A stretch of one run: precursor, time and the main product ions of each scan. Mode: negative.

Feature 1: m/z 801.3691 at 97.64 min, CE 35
mid: 311.195, 431.382, 443.133, 488.277, 506.504, 651.326 | high: 545.277, 563.298, 669.495 | top: 269.105

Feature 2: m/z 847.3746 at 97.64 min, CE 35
mid: 536.557, 553.618, 554.600, 682.672 | high: 699.590, 701.633 | top: 700.557

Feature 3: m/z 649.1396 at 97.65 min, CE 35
mid: 291.228, 535.473, 562.632, 585.380, 587.860, 593.378, 594.538, 595.464, 602.193, 606.101, 621.421, 630.339, 631.471 | top: 605.298

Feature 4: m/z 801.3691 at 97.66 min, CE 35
mid: 268.040, 311.187, 443.247, 545.170, 546.334, 564.236, 651.488, 652.585, 756.525 | high: 270.156, 563.219, 669.463, 670.521 | top: 269.107

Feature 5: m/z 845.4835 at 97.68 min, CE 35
mid: 535.540, 681.575 | high: 553.531 | top: 699.508

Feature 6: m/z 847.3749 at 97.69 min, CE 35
mid: 553.614, 554.574, 682.538 | high: 699.545, 701.640 | top: 700.557

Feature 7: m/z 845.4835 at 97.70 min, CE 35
mid: 553.604, 554.572, 682.473 | high: 699.550, 701.550 | top: 700.562

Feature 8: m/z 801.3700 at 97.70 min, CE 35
mid: 311.074, 443.181, 545.172, 546.266, 564.350, 651.353 | high: 270.121, 563.310, 669.473, 670.506 | top: 269.060

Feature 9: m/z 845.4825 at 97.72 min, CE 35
mid: 535.535, 681.661 | high: 553.625 | top: 699.542

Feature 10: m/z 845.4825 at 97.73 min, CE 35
mid: 553.539, 554.562, 681.567 | high: 700.623 | top: 699.556

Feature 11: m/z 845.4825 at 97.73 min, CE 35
mid: 553.538, 554.576, 682.525 | high: 699.677, 701.487 | top: 700.572

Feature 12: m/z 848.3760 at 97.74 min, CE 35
mid: 554.591, 555.543, 683.683, 699.701 | high: 700.713, 702.685 | top: 701.637

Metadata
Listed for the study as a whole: Petroselinum crispum, blank sample
Acquired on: LTQ-FT (Thermo Fisher Scientific)
Run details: organism: Petroselinum crispum; cultivar: Paramount; treatment: cultivation shelf grown
Dataset: LC-MS analysis of parsley
